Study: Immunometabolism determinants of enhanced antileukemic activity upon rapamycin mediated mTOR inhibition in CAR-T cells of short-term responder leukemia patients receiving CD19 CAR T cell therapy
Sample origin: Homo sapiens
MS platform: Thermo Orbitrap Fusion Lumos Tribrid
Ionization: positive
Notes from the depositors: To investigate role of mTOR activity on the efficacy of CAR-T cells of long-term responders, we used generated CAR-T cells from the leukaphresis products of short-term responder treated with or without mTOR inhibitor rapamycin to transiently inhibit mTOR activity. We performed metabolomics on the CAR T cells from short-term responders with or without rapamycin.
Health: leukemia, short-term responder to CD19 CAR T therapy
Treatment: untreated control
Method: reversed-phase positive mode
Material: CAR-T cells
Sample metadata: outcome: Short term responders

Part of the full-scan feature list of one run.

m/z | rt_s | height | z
128.0192 | 126 | 5.1e5 | -
484.1164 | 126 | 4.5e5 | 1
128.9507 | 126 | 9.6e5 | -
236.9388 | 126 | 5.4e5 | -
137.1325 | 126 | 4.6e5 | -
125.9862 | 127 | 8.0e5 | -
151.0353 | 127 | 4.6e5 | -
140.9821 | 127 | 3.9e5 | -
405.0095 | 127 | 5.1e5 | -
116.9661 | 128 | 8.7e5 | -
123.0804 | 129 | 5.6e5 | -
118.0862 | 130 | 1.5e6 | -
140.9821 | 130 | 3.7e5 | -
130.9664 | 130 | 6.3e5 | -
137.1325 | 130 | 4.8e5 | -
105.0484 | 131 | 6.4e5 | -
235.0077 | 132 | 4.6e5 | -
244.0234 | 132 | 2.9e5 | -
405.1093 | 133 | 1.1e6 | 1
221.9762 | 133 | 5.4e5 | -
191.0339 | 133 | 5.1e5 | -
344.0276 | 133 | 4.8e5 | -
328.0328 | 133 | 4.8e5 | -
289.0751 | 133 | 4.3e5 | -
334.0432 | 133 | 4.0e5 | -
222.9839 | 133 | 1.7e6 | -
218.0049 | 133 | 1.3e6 | -
105.0484 | 133 | 1.2e6 | -
202.9967 | 133 | 1.1e6 | -
267.0801 | 133 | 1.1e6 | 1
104.0421 | 133 | 9.8e5 | -
202.0325 | 133 | 8.5e5 | -
167.0229 | 133 | 6.3e5 | -
211.9915 | 133 | 5.1e5 | -
395.9989 | 133 | 4.9e5 | -
381.0345 | 133 | 3.8e5 | -
145.0409 | 133 | 3.7e5 | -
298.0226 | 133 | 3.7e5 | -
305.0423 | 133 | 3.6e5 | -
429.0894 | 133 | 3.4e5 | -
179.0166 | 133 | 3.3e5 | -
340.0563 | 133 | 3.3e5 | -
285.0907 | 133 | 3.2e5 | -
201.9905 | 133 | 2.9e5 | -
306.0422 | 133 | 2.8e5 | -
239.9866 | 134 | 8.1e5 | -
263.0026 | 134 | 7.5e5 | -
389.1316 | 134 | 3.9e5 | 1
103.0359 | 134 | 3.5e5 | -
274.9552 | 135 | 3.3e5 | -
126.1364 | 135 | 7.1e5 | -
322.0769 | 135 | 3.3e5 | -
181.0262 | 136 | 1.5e6 | 1
226.0841 | 136 | 1.1e6 | -
130.9664 | 137 | 6.8e5 | -
343.1470 | 138 | 9.8e5 | 1
132.1017 | 138 | 4.3e5 | -
130.9664 | 140 | 6.6e5 | -
198.0873 | 140 | 3.4e5 | -
118.0862 | 140 | 1.3e6 | -
126.1365 | 140 | 6.7e5 | -
128.9508 | 141 | 1.1e6 | -
140.9821 | 141 | 4.4e5 | -
128.9507 | 143 | 1.1e6 | -
116.9662 | 143 | 9.7e5 | -
137.9869 | 144 | 5.8e5 | -
135.9454 | 144 | 5.2e5 | -
130.9664 | 145 | 6.8e5 | -
128.0193 | 145 | 5.8e5 | -
130.0079 | 145 | 3.2e5 | -
125.9862 | 146 | 8.4e5 | -
110.0087 | 146 | 4.2e5 | -
140.9821 | 148 | 4.5e5 | -
125.9862 | 148 | 7.9e5 | -
135.9453 | 149 | 5.3e5 | -
126.1365 | 150 | 5.0e5 | -
138.9860 | 151 | 5.3e5 | -
137.1325 | 152 | 4.9e5 | -
130.9664 | 153 | 7.4e5 | -
137.9869 | 153 | 5.9e5 | -
128.0192 | 153 | 5.8e5 | -
130.0079 | 154 | 2.9e5 | -
136.0618 | 155 | 5.7e5 | -
135.9454 | 156 | 6.2e5 | -
130.9664 | 157 | 7.6e5 | -
126.1364 | 157 | 4.8e5 | -
118.0862 | 157 | 1.5e6 | -
126.1364 | 159 | 4.5e5 | -
158.0029 | 160 | 6.4e5 | -
128.9508 | 161 | 1.1e6 | -
137.1325 | 162 | 5.0e5 | -
130.9664 | 163 | 7.6e5 | -
137.9869 | 163 | 5.9e5 | -
172.9772 | 163 | 2.9e5 | -
116.9662 | 164 | 1.1e6 | -
130.0079 | 164 | 3.3e5 | -
122.0964 | 164 | 2.9e5 | -
123.0804 | 165 | 5.0e5 | -
125.9862 | 165 | 8.7e5 | -
140.9821 | 165 | 4.3e5 | -
125.9862 | 168 | 8.1e5 | -
137.9869 | 168 | 5.8e5 | -
156.9660 | 169 | 4.8e5 | -
167.1630 | 169 | 5.0e5 | 1
118.9426 | 170 | 4.6e5 | -
128.9508 | 171 | 1.1e6 | -
125.9862 | 171 | 9.0e5 | 1
137.1325 | 171 | 5.1e5 | -
126.1365 | 171 | 4.1e5 | -
128.0193 | 172 | 5.9e5 | -
130.9664 | 173 | 7.3e5 | -
218.1388 | 175 | 1.8e6 | 1
137.9869 | 175 | 6.1e5 | -
118.9426 | 176 | 5.3e5 | -
130.9664 | 177 | 6.9e5 | -
114.9713 | 177 | 4.4e5 | -
137.0457 | 177 | 2.8e5 | -
176.9720 | 178 | 4.2e5 | -
128.9509 | 178 | 1.0e6 | -
284.0990 | 179 | 1.0e6 | 1
152.0567 | 179 | 8.1e5 | 1
217.9595 | 179 | 3.5e5 | -
139.9633 | 180 | 5.5e5 | 1
144.9822 | 180 | 5.3e5 | -
184.9856 | 180 | 6.9e5 | 1
118.9426 | 180 | 5.9e5 | -
140.9821 | 181 | 4.2e5 | -
143.9590 | 181 | 3.2e5 | -
139.9877 | 181 | 3.0e5 | -
118.9426 | 182 | 6.0e5 | -
159.9691 | 183 | 1.5e6 | -
128.0192 | 183 | 6.2e5 | -
139.9633 | 183 | 5.3e5 | -
130.9664 | 184 | 7.1e5 | -
137.1325 | 184 | 5.5e5 | -
135.9454 | 185 | 8.5e5 | -
232.9803 | 185 | 3.8e5 | -
123.0804 | 188 | 5.1e5 | -
292.0736 | 188 | 3.1e5 | -
110.0087 | 189 | 4.4e5 | -
137.1325 | 189 | 5.6e5 | -
144.9821 | 191 | 4.2e5 | -
130.9664 | 192 | 6.9e5 | -
138.9860 | 192 | 5.3e5 | -
128.0192 | 194 | 5.9e5 | -
144.9822 | 195 | 4.1e5 | -
118.9426 | 196 | 5.2e5 | -
140.9820 | 197 | 4.3e5 | -
130.9664 | 199 | 6.7e5 | -
128.9508 | 200 | 1.0e6 | -
128.0192 | 200 | 6.0e5 | -
141.9787 | 200 | 4.7e5 | -
126.1365 | 200 | 3.2e5 | -
118.9426 | 202 | 5.6e5 | -
125.9862 | 204 | 1.0e6 | -
135.9454 | 204 | 1.0e6 | -
137.1325 | 205 | 5.1e5 | -
140.9821 | 205 | 4.4e5 | -
130.9664 | 207 | 6.6e5 | -
128.0192 | 207 | 6.2e5 | -
217.9596 | 207 | 3.6e5 | -
118.9426 | 208 | 6.3e5 | -
102.9702 | 208 | 3.3e5 | -
123.0804 | 210 | 5.1e5 | -
110.0087 | 210 | 3.9e5 | -
118.9426 | 210 | 6.8e5 | -
137.1325 | 212 | 5.4e5 | -
118.9426 | 215 | 7.1e5 | -
123.0804 | 215 | 5.1e5 | -
137.9869 | 215 | 5.2e5 | -
148.9768 | 215 | 2.7e5 | -
116.9662 | 216 | 1.5e6 | -
130.9664 | 216 | 6.3e5 | -
137.1325 | 216 | 5.2e5 | -
138.9860 | 218 | 5.4e5 | -
107.9504 | 218 | 2.9e5 | -
118.9426 | 218 | 7.4e5 | -
137.1325 | 219 | 6.2e5 | -
137.9869 | 219 | 5.5e5 | -
128.0192 | 220 | 6.4e5 | -
102.9702 | 221 | 3.4e5 | -
118.9426 | 222 | 7.7e5 | -
140.9821 | 224 | 3.9e5 | -
116.9662 | 224 | 1.5e6 | -
137.9869 | 224 | 5.2e5 | -
163.9403 | 226 | 1.0e6 | -
123.0804 | 229 | 4.6e5 | -
137.9869 | 229 | 5.1e5 | -
118.9426 | 231 | 8.6e5 | -
110.0087 | 231 | 4.6e5 | -
140.9821 | 232 | 4.2e5 | -
135.9454 | 232 | 1.3e6 | -
128.0192 | 232 | 6.2e5 | -
118.0862 | 233 | 1.6e6 | -
130.9664 | 233 | 7.0e5 | -
123.0804 | 233 | 4.9e5 | -
102.9702 | 233 | 4.4e5 | -
138.9860 | 235 | 5.0e5 | -
125.9862 | 237 | 8.6e5 | -
163.9403 | 238 | 1.1e6 | -
137.9869 | 238 | 5.4e5 | -
102.9702 | 239 | 3.8e5 | -
143.9968 | 239 | 2.7e5 | -
135.9454 | 240 | 1.4e6 | -
137.9869 | 241 | 4.9e5 | -
125.9862 | 244 | 8.7e5 | -
102.9703 | 244 | 4.0e5 | -
128.0192 | 245 | 6.2e5 | -
113.0597 | 245 | 3.1e5 | -
137.1325 | 246 | 5.5e5 | -
137.9869 | 249 | 5.3e5 | -
110.0087 | 249 | 4.1e5 | -
102.9702 | 250 | 4.2e5 | -
107.9504 | 250 | 3.6e5 | -
137.9869 | 251 | 5.0e5 | -
136.9532 | 251 | 3.4e5 | -
102.9702 | 253 | 4.3e5 | -
137.1325 | 254 | 5.7e5 | -
107.9504 | 255 | 3.4e5 | -
128.0192 | 256 | 5.6e5 | -
113.9637 | 257 | 1.7e6 | -
123.0804 | 257 | 4.7e5 | -
113.9637 | 260 | 1.7e6 | -
137.1325 | 260 | 6.3e5 | -
107.9504 | 262 | 3.9e5 | -
153.1274 | 263 | 1.1e6 | -
128.0192 | 264 | 6.0e5 | -
110.0087 | 264 | 3.4e5 | -
137.1325 | 264 | 6.0e5 | -
110.0087 | 268 | 3.4e5 | -
102.9703 | 269 | 5.8e5 | -
113.9637 | 270 | 1.6e6 | -
123.0804 | 270 | 4.9e5 | -
107.9504 | 270 | 4.4e5 | -
123.0804 | 273 | 4.6e5 | -
110.0087 | 273 | 3.8e5 | -
107.9504 | 274 | 4.6e5 | -
113.9637 | 275 | 1.6e6 | -
125.9862 | 275 | 9.7e5 | -
136.9532 | 275 | 4.3e5 | -
137.1325 | 278 | 6.1e5 | -
128.0192 | 280 | 5.1e5 | -
143.9590 | 280 | 3.3e5 | -
128.9507 | 281 | 7.0e5 | -
123.0804 | 281 | 5.0e5 | -
153.1274 | 282 | 1.2e6 | -
107.9504 | 282 | 4.7e5 | -
128.0192 | 284 | 4.8e5 | -
136.9532 | 287 | 5.0e5 | -
137.1325 | 288 | 6.8e5 | -
128.0192 | 289 | 5.2e5 | -
107.9504 | 291 | 4.9e5 | -
110.0087 | 292 | 3.2e5 | -
137.1325 | 294 | 6.3e5 | -
140.9820 | 294 | 3.0e5 | -
102.9703 | 294 | 6.5e5 | -
113.9637 | 296 | 1.6e6 | -
128.0192 | 296 | 5.1e5 | -
200.9722 | 296 | 4.5e5 | -
102.9702 | 296 | 6.7e5 | -
110.0087 | 296 | 3.1e5 | -
121.0841 | 297 | 6.1e5 | -
128.0192 | 299 | 4.9e5 | -
107.9504 | 299 | 4.7e5 | -
137.1324 | 299 | 6.5e5 | -
139.9633 | 299 | 3.1e5 | -
126.9505 | 301 | 3.9e5 | -
102.9702 | 301 | 6.4e5 | -
107.9504 | 301 | 4.8e5 | -
136.9532 | 303 | 5.6e5 | -
132.0524 | 305 | 8.4e5 | -
104.0575 | 306 | 1.1e6 | -
125.9862 | 308 | 8.6e5 | -
102.9702 | 308 | 6.0e5 | -
194.9435 | 308 | 3.4e5 | -
115.9700 | 308 | 2.7e5 | -
119.0685 | 309 | 3.5e5 | -
128.9507 | 309 | 6.3e5 | -
227.2191 | 309 | 2.9e5 | -
245.2296 | 310 | 8.7e5 | -
298.0828 | 310 | 4.9e5 | -
168.0862 | 311 | 1.1e6 | -
107.9504 | 312 | 4.9e5 | -
121.0779 | 313 | 6.3e5 | -
395.0987 | 313 | 3.7e5 | -
251.0420 | 314 | 5.3e5 | -
374.0812 | 314 | 3.2e5 | -
139.0754 | 314 | 2.9e5 | -
120.0764 | 314 | 1.0e6 | -
211.0535 | 314 | 7.3e5 | -
211.0795 | 314 | 4.6e5 | -
183.0847 | 314 | 4.6e5 | -
140.9820 | 314 | 3.0e5 | -
167.3871 | 314 | 2.9e5 | -
108.0525 | 315 | 1.6e6 | 1
333.1719 | 315 | 1.6e6 | 1
168.0893 | 315 | 1.2e6 | -
119.0685 | 315 | 1.1e6 | -
553.1713 | 315 | 4.7e5 | -
164.7932 | 315 | 3.4e5 | -
169.4344 | 315 | 3.1e5 | -
105.0609 | 315 | 6.1e5 | -
387.0910 | 315 | 5.0e5 | -
543.1709 | 315 | 4.3e5 | -
355.1538 | 315 | 4.2e5 | -
149.0790 | 315 | 3.9e5 | -
283.0303 | 315 | 2.9e5 | -
762.2111 | 315 | 2.7e5 | -
537.2008 | 316 | 4.8e5 | -
718.2473 | 316 | 3.8e5 | -
149.6148 | 316 | 3.8e5 | -
167.0786 | 317 | 1.7e6 | -
121.0801 | 317 | 1.3e6 | -
122.0680 | 317 | 8.6e5 | -
552.1654 | 317 | 7.7e5 | -
574.1472 | 317 | 4.7e5 | -
205.0456 | 317 | 4.1e5 | -
166.7929 | 317 | 3.4e5 | -
118.9426 | 317 | 1.4e6 | -
123.0907 | 317 | 7.0e5 | -
267.0144 | 317 | 5.6e5 | -
170.0968 | 317 | 3.2e5 | -
265.0382 | 318 | 3.9e5 | -
137.1325 | 318 | 7.3e5 | -
167.1076 | 318 | 4.5e5 | -
102.9702 | 322 | 6.8e5 | -
110.0087 | 323 | 3.2e5 | -
101.0961 | 323 | 3.0e5 | -
128.9507 | 324 | 5.5e5 | -
102.9702 | 324 | 6.2e5 | -
113.9637 | 326 | 1.4e6 | -
122.0875 | 327 | 9.0e5 | -
137.1325 | 327 | 6.3e5 | -
149.0449 | 327 | 4.3e5 | -
140.9821 | 330 | 3.2e5 | -
137.1324 | 331 | 7.0e5 | -
118.0862 | 332 | 1.4e6 | -
125.9862 | 332 | 8.7e5 | -
102.9703 | 332 | 6.5e5 | -
107.9504 | 332 | 4.9e5 | -
137.9869 | 332 | 4.6e5 | -
143.9590 | 332 | 3.4e5 | -
129.1274 | 333 | 2.7e5 | -
128.0192 | 333 | 4.9e5 | -
126.9505 | 333 | 4.3e5 | -
137.1324 | 335 | 5.8e5 | -
107.9504 | 335 | 4.9e5 | -
110.0087 | 335 | 3.2e5 | -
118.0862 | 336 | 1.4e6 | -
137.1324 | 337 | 6.3e5 | -
128.0192 | 338 | 4.8e5 | -
107.9504 | 338 | 5.2e5 | -
126.9505 | 342 | 4.0e5 | -
371.1290 | 343 | 2.8e5 | 1
118.0862 | 343 | 1.4e6 | -
137.1324 | 343 | 7.1e5 | -
140.9821 | 343 | 3.0e5 | -
102.9702 | 344 | 6.9e5 | -
128.0192 | 344 | 4.9e5 | -
123.0804 | 344 | 4.7e5 | -
115.9700 | 344 | 2.8e5 | -
113.9637 | 348 | 1.4e6 | -
121.0841 | 348 | 7.3e5 | -
107.9504 | 348 | 5.1e5 | -
128.0192 | 350 | 4.5e5 | -
126.9505 | 353 | 4.2e5 | -
143.9968 | 354 | 2.7e5 | -
140.9821 | 359 | 3.2e5 | -
115.9700 | 359 | 2.7e5 | -
115.9699 | 360 | 2.8e5 | -
125.9862 | 362 | 7.9e5 | -
102.9702 | 364 | 7.5e5 | -
137.1325 | 364 | 6.4e5 | -
113.9637 | 365 | 1.4e6 | -
137.1324 | 366 | 6.2e5 | -
281.0509 | 366 | 5.8e5 | -
225.0607 | 366 | 4.8e5 | -
123.0804 | 367 | 4.5e5 | -
117.9347 | 368 | 2.9e5 | -
137.1325 | 369 | 6.5e5 | -
140.9820 | 369 | 3.2e5 | -
126.9505 | 372 | 4.5e5 | -
118.0862 | 373 | 1.5e6 | -
102.9702 | 373 | 7.6e5 | -
128.0192 | 373 | 4.6e5 | -
115.9700 | 373 | 3.0e5 | -
140.9820 | 373 | 2.8e5 | -
118.0862 | 375 | 1.5e6 | -
139.0754 | 375 | 2.8e5 | -
113.9637 | 376 | 1.3e6 | -
107.9504 | 376 | 5.5e5 | -
102.9702 | 377 | 7.1e5 | -
125.9862 | 380 | 8.5e5 | -
113.9637 | 382 | 1.3e6 | 1
139.1118 | 382 | 3.0e5 | -
102.9702 | 384 | 7.3e5 | -
389.1116 | 384 | 6.6e5 | 1
107.9504 | 385 | 5.2e5 | -
140.9821 | 385 | 3.2e5 | -
227.0223 | 386 | 2.7e5 | -
